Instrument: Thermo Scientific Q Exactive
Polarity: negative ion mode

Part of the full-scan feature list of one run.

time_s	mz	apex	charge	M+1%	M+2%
63	138.019	1.9e6	1	7	-
83	130.087	1.1e6	1	7	-
84	75.008	1.1e6	1	3	3
117	298.943	3.2e6	-	-	-
120	421.226	1.2e6	-	-	-
121	293.179	1.9e6	1	14	-
122	265.148	1.1e7	1	13	4
122	473.282	2.0e6	1	34	6
123	339.199	5.2e6	1	21	4
124	311.168	1.3e7	1	19	4
124	325.184	1.2e7	1	19	4
126	297.153	5.1e6	-	-	-
126	296.119	1.1e6	2	28	-
126	300.637	1.7e6	2	31	-
128	293.630	2.4e6	2	31	-
128	291.614	1.4e6	2	32	-
128	172.991	1.1e6	1	8	5
128	292.622	3.9e6	2	34	-
128	285.614	1.1e6	2	30	-
129	286.622	2.7e6	2	31	-
129	314.975	1.7e6	-	-	-
130	432.221	1.3e6	1	28	-
131	279.614	9.2e6	2	32	-
131	239.013	1.2e6	1	11	5
131	280.622	2.8e6	2	34	-
131	278.606	1.6e6	2	31	-
132	248.080	2.4e6	2	26	-
137	246.007	1.6e6	1	8	-
138	295.609	1.4e7	2	30	-
138	592.225	2.1e6	1	32	-
138	515.304	1.4e6	-	-	-
139	365.342	1.8e6	1	29	-
140	119.017	1.3e6	-	-	-
140	327.233	1.5e8	1	24	3
140	655.472	1.6e6	1	49	-
141	249.027	1.6e6	1	15	6
141	355.264	1.3e6	1	30	-
141	331.264	1.5e7	1	24	3
141	632.476	1.3e6	-	-	-
142	248.023	1.9e7	-	-	-
142	322.184	2.2e6	-	-	-
142	294.601	2.0e6	-	-	-
142	311.295	1.4e6	-	-	-
142	283.421	1.2e6	-	-	-
142	309.279	6.2e6	1	22	-
142	273.186	2.9e6	1	25	-
142	303.233	2.1e8	1	22	2
142	329.248	6.3e7	1	24	2
142	297.280	3.6e6	1	20	-
142	286.603	2.9e6	2	31	-
142	631.473	2.8e6	-	-	-
142	607.472	2.5e6	1	48	-
142	605.456	2.1e6	1	48	-
142	633.488	1.4e6	1	50	-
143	305.248	1.8e7	1	22	3
143	307.264	1.0e7	1	23	3
143	587.504	2.6e6	1	45	-
143	585.488	2.2e6	1	42	-
143	611.504	1.3e6	1	52	-
143	320.169	1.2e6	1	27	-
143	301.217	1.1e8	1	22	-
143	287.611	1.2e7	2	31	-
143	567.535	2.9e6	1	43	11
143	565.520	2.0e6	-	-	-
143	343.285	1.8e6	1	23	-
143	315.232	1.4e6	1	29	-
143	295.264	1.3e6	1	24	-
143	283.264	3.5e8	1	20	2
143	153.981	1.4e6	-	-	-
144	110.975	1.3e7	1	2	5
144	235.170	8.6e6	1	15	-
144	583.472	1.7e6	1	46	-
144	379.252	1.3e6	-	-	-
144	281.248	1.1e8	1	19	-
144	563.504	3.6e6	1	39	-
144	126.905	1.5e6	-	-	-
144	566.523	1.1e6	-	-	-
145	279.233	1.9e8	1	19	-
145	539.504	5.8e6	1	35	7
145	447.134	5.0e6	1	17	-
145	535.472	3.2e6	1	38	-
145	561.489	1.6e6	1	47	-
145	255.233	4.1e8	1	18	-
145	269.248	9.1e6	1	17	2
145	277.217	6.0e6	1	19	-
145	233.154	4.2e6	1	17	-
145	315.254	2.8e6	-	-	-
145	282.153	2.4e6	1	19	-
145	537.488	2.0e6	1	38	-
145	267.232	2.0e6	1	25	-
145	559.472	1.9e6	1	48	-
145	254.623	1.0e6	-	-	-
145	275.201	1.0e6	1	22	-
145	511.472	3.8e6	1	37	-
146	253.217	1.2e7	1	17	-
146	257.239	5.8e6	-	-	-
146	328.162	1.3e6	-	-	-
146	280.138	1.2e6	1	22	-
147	288.619	9.6e6	2	32	-
147	241.217	6.1e6	1	14	-
147	351.220	1.4e6	1	21	-
147	251.201	1.0e6	-	-	-
147	255.106	2.1e6	-	-	-
147	348.177	1.3e6	2	57	-
147	388.155	4.4e6	1	32	5
147	299.201	1.6e6	1	25	-
148	227.201	1.1e7	1	15	2
148	293.176	9.4e6	1	17	2
148	195.139	6.7e6	1	14	-
148	343.227	1.4e6	-	-	-
148	223.170	1.7e6	1	18	-
148	341.169	1.5e6	2	53	-
148	129.055	1.5e6	-	-	-
148	213.186	1.4e6	1	17	-
149	193.123	3.2e6	-	-	-
149	297.243	2.5e6	1	21	3
149	253.123	2.0e6	-	-	-
149	221.082	1.2e6	1	11	-
150	242.122	2.7e6	1	14	-
150	83.025	1.1e6	-	-	-
150	244.137	1.5e6	-	-	-
151	199.170	3.9e6	1	14	-
152	269.212	1.4e6	1	18	9
153	185.154	1.1e6	1	13	-
154	296.617	9.4e6	2	34	-
154	695.311	3.1e6	1	39	9
154	299.259	1.1e6	-	-	-
155	461.249	1.4e6	2	50	-
156	171.139	4.8e6	-	-	-
156	188.035	1.1e6	1	11	-
157	155.108	5.1e6	1	11	-
157	270.618	1.4e6	-	-	-
157	417.231	1.1e6	1	23	-
157	555.272	9.5e6	1	29	6
157	165.040	6.2e6	1	4	7
158	153.092	1.7e6	1	10	-
158	271.228	1.0e6	1	18	-
158	149.009	1.0e6	-	-	-
159	343.170	3.4e6	1	26	3
159	157.123	1.5e7	1	10	-
159	205.159	5.7e6	1	15	-
160	202.090	2.3e6	1	10	-
160	554.315	1.0e6	-	-	-
160	486.123	3.8e6	1	26	-
160	314.078	1.4e6	-	-	-
160	91.022	1.1e6	-	-	-
161	78.919	5.3e6	-	-	-
161	313.078	7.3e6	-	-	-
161	315.075	1.0e6	-	-	-
162	416.022	4.7e6	1	12	4
162	269.610	1.0e6	-	-	-
162	189.004	6.5e6	1	7	-
162	89.024	1.4e6	-	-	-
162	161.009	1.4e6	-	-	-
163	417.322	2.1e8	1	25	4
163	374.245	1.0e7	1	21	-
163	512.268	9.8e6	1	30	4
163	268.930	2.8e6	1	7	96
163	117.019	2.6e6	1	6	86
163	94.980	2.5e6	-	-	-
163	300.987	1.8e6	-	-	-
163	211.134	1.4e6	-	-	-
163	417.055	1.3e6	-	-	-
163	509.289	1.3e6	-	-	-
163	613.540	1.3e6	-	-	-
163	381.192	1.1e6	-	-	-
163	78.918	1.4e7	-	-	-
163	434.265	1.2e7	-	-	-
163	143.107	4.4e6	1	8	-
164	95.952	1.5e6	-	-	-
164	461.290	1.5e6	1	35	-
164	336.159	1.0e6	-	-	-
164	507.272	8.0e6	-	-	-
164	435.268	2.8e6	-	-	-
164	240.058	1.8e6	1	11	5
164	417.593	1.7e6	1	24	-
164	89.024	1.6e6	-	-	-
164	420.330	1.1e6	-	-	-
164	239.059	1.4e7	1	3	11
164	265.148	1.5e6	-	-	-
164	417.048	1.4e6	1	22	-
164	437.227	4.4e6	1	25	101
164	403.306	3.8e6	1	20	-
164	311.168	1.5e6	1	20	-
164	437.290	1.3e6	-	-	-
165	110.975	1.9e7	-	-	-
165	223.028	6.3e6	1	3	9
165	393.277	4.5e6	-	-	-
165	248.997	3.8e6	-	-	-
165	508.275	2.5e6	-	-	-
165	101.024	2.4e6	-	-	-
165	246.991	1.8e6	-	-	-
165	498.289	1.4e6	1	34	-
165	325.184	1.1e6	1	19	-
165	413.290	2.2e6	1	28	-
165	119.017	2.0e6	-	-	-
165	483.273	1.4e6	1	27	-
165	395.274	1.3e6	1	24	-
165	246.007	1.3e6	-	-	-
165	390.538	1.1e6	-	-	-
165	389.291	6.1e8	1	24	3
165	80.916	2.2e7	-	-	-
165	78.919	2.0e7	-	-	-
165	256.236	9.0e6	-	-	-
165	389.051	4.0e6	-	-	-
165	367.243	2.3e6	1	22	-
165	585.509	1.3e6	-	-	-
166	248.023	1.6e7	-	-	-
166	375.275	5.4e6	-	-	-
166	409.195	5.2e6	1	21	91
166	389.044	4.9e6	1	23	-
166	95.952	1.6e6	-	-	-
166	89.024	1.3e6	-	-	-
166	255.233	4.9e7	-	-	-
167	365.246	7.0e6	1	21	-
167	389.543	3.5e6	-	-	-
167	231.992	1.8e6	-	-	-
167	249.027	1.3e6	1	20	-
167	216.981	7.8e6	1	7	1
167	296.617	7.7e6	2	37	-
167	329.270	1.0e6	-	-	-
167	389.529	3.4e6	-	-	-
167	155.001	1.7e6	-	-	-
167	179.038	1.0e6	-	-	-
167	389.038	2.7e6	-	-	-
167	264.636	1.1e6	2	29	-
167	389.054	1.1e6	-	-	-
168	361.259	1.4e7	1	20	-
168	376.280	1.1e6	-	-	-
168	431.301	4.0e6	-	-	-
168	413.196	1.8e6	1	27	-
168	126.905	1.8e6	-	-	-
168	297.047	1.6e6	-	-	-
168	473.217	3.6e7	-	-	-
168	475.223	1.8e6	-	-	-
169	474.221	1.0e7	-	-	-
169	279.123	1.2e6	-	-	-
170	94.980	2.5e6	-	-	-
170	129.092	1.5e6	-	-	-
170	119.017	2.3e6	-	-	-
171	263.628	9.8e6	2	30	-
171	528.263	3.7e6	1	28	-
171	126.905	1.8e6	-	-	-
171	433.317	2.2e6	-	-	-
171	445.199	1.4e6	-	-	-
171	445.186	1.3e6	1	31	-
173	87.009	6.5e6	1	4	-
173	165.040	4.1e6	1	5	7
173	225.062	2.6e6	1	5	8
174	512.268	2.8e7	1	30	-
174	467.155	1.3e6	1	26	-
175	514.283	1.1e8	1	29	4
175	115.076	5.0e6	1	8	-
175	271.625	1.3e6	1	7	-
175	121.029	4.2e6	1	9	-
175	144.045	5.9e6	1	10	-
175	158.061	2.0e6	-	-	-
176	463.327	2.7e6	1	29	5
177	134.894	1.5e6	-	-	-
177	410.200	2.7e6	1	23	-
178	365.246	1.1e7	1	21	30
178	393.278	3.3e6	1	22	32
178	192.066	2.0e6	1	10	-
178	439.283	1.1e6	1	24	33
178	330.134	1.3e6	2	25	-
178	285.207	1.1e6	-	-	-
178	242.176	1.0e6	1	16	-
179	554.346	1.1e7	1	30	5
179	582.377	7.5e6	1	34	7
179	578.345	4.9e6	1	31	-
179	626.346	3.1e6	1	34	-
179	317.161	9.9e5	1	17	-
179	602.346	1.2e7	1	32	7
179	619.288	7.7e6	1	31	9
179	172.040	1.9e6	1	8	-
179	427.169	1.3e6	1	25	24
179	476.278	1.1e6	1	25	-
179	422.162	1.1e6	1	29	-
180	578.302	2.1e7	1	31	30
180	558.333	1.3e7	1	29	33
180	602.302	5.0e6	1	31	27
180	524.278	3.7e6	1	33	-
180	452.278	3.6e6	1	24	4
180	599.319	2.9e6	1	30	8
180	580.362	1.6e6	-	-	-
180	524.298	1.0e6	1	31	45
180	530.301	2.0e7	1	26	31
180	554.302	8.9e6	1	28	27
180	500.278	6.1e6	1	29	-
180	480.309	3.2e6	1	27	5
180	464.301	2.7e6	1	31	6
180	632.300	1.1e6	1	36	-
180	556.317	2.7e6	1	26	31
182	208.065	2.2e6	-	-	-
182	224.067	1.3e6	1	10	-
183	71.013	1.2e6	-	-	-
184	195.976	1.0e6	-	-	-
190	85.999	1.6e6	-	-	-
206	406.167	4.4e7	1	28	4
207	141.017	1.2e6	-	-	-
207	94.925	1.2e6	-	-	-
208	92.928	1.8e6	-	-	-
238	158.061	5.9e6	1	11	-
242	80.917	1.9e6	-	-	-
242	293.176	1.9e6	1	19	-
242	78.919	1.6e6	-	-	-
248	248.997	3.6e6	-	-	-
252	157.123	1.9e6	1	11	-
254	143.107	1.1e6	1	9	-
257	241.073	2.1e6	1	13	-
258	115.076	1.2e6	1	7	-
258	87.009	2.5e6	-	-	-
258	72.943	1.4e6	-	-	-
258	512.268	1.1e6	1	27	-
258	70.946	1.8e6	-	-	-
259	95.025	1.2e6	1	5	-
260	514.283	2.4e6	1	28	4
260	405.903	1.2e6	-	-	-
263	442.143	4.5e6	-	-	-
263	406.429	1.8e6	1	28	4
263	366.161	1.7e6	-	-	-
263	168.066	1.0e6	1	7	-
263	406.167	2.2e8	1	29	4
263	849.317	2.1e6	1	60	42
263	444.140	1.5e6	1	32	-
263	405.898	1.2e6	-	-	-
263	443.147	1.2e6	-	-	-
265	378.132	1.3e6	-	-	-
265	405.910	1.4e6	1	28	4
266	406.424	1.3e6	-	-	-
269	208.065	1.0e6	-	-	-
271	70.946	1.7e6	-	-	-
279	70.946	2.1e6	-	-	-
284	254.981	2.0e6	-	-	-
397	204.043	1.3e6	-	-	-
400	150.056	1.6e6	-	-	-
402	168.066	5.0e6	-	-	-
419	293.176	3.4e6	1	19	2
419	329.152	1.1e6	1	19	33
429	287.612	2.1e6	2	25	-
430	295.609	1.7e6	2	29	-
430	288.620	1.6e6	2	30	-
430	512.268	5.0e6	1	28	-
430	602.301	3.5e6	1	33	28
430	500.278	2.7e6	1	28	-
430	219.037	2.6e6	-	-	-
430	554.346	1.4e6	1	29	-
431	514.284	2.7e7	1	30	4
431	530.301	1.7e7	1	24	31
431	578.301	1.5e7	1	30	30
431	558.333	1.0e7	1	29	32
431	554.302	7.0e6	1	29	27
431	452.278	2.3e6	1	24	3
431	556.317	2.0e6	1	31	30
431	480.309	2.0e6	1	22	6
431	524.278	1.7e6	1	33	-
431	602.345	1.2e6	1	36	9
431	296.617	1.1e6	2	31	-
432	619.288	3.4e6	1	31	9
432	599.320	1.3e6	1	31	7
451	279.039	3.4e6	-	-	-
452	281.036	1.1e6	-	-	-
457	354.986	1.9e6	-	-	-
461	407.989	1.0e6	-	-	-
462	250.976	1.4e6	-	-	-
464	462.989	1.6e6	-	-	-
465	327.486	1.0e6	-	-	-
465	382.486	1.0e6	-	-	-
465	246.982	1.3e6	-	-	-
466	142.973	1.1e7	-	-	-
466	356.983	2.3e6	-	-	-
466	248.979	2.2e6	-	-	-
466	303.980	2.1e6	-	-	-
466	299.985	1.1e6	-	-	-
466	87.972	7.5e6	-	-	-
466	125.946	2.4e6	-	-	-
466	357.981	1.2e6	-	-	-
467	329.483	2.4e6	-	-	-
467	328.484	2.0e6	-	-	-
467	330.481	2.0e6	-	-	-
467	409.986	1.5e6	1	40	-
467	464.986	1.1e6	-	-	-
468	140.976	1.2e7	-	-	-
468	195.976	9.8e6	-	-	-
468	70.946	8.3e6	-	-	-
468	89.969	5.1e6	-	-	-
468	197.973	4.7e6	-	-	-
468	301.983	2.5e6	-	-	-
468	74.940	1.2e6	-	-	-
468	331.480	1.1e6	-	-	-
468	199.970	1.0e6	-	-	-
469	302.066	7.6e6	1	11	-
469	193.979	7.3e6	-	-	-
469	72.943	6.2e6	-	-	-
469	144.970	3.8e6	-	-	-
469	123.949	2.4e6	-	-	-
469	108.920	1.4e6	-	-	-
469	106.923	1.4e6	-	-	-
470	304.063	2.4e6	1	12	-
470	355.984	1.9e6	-	-	-
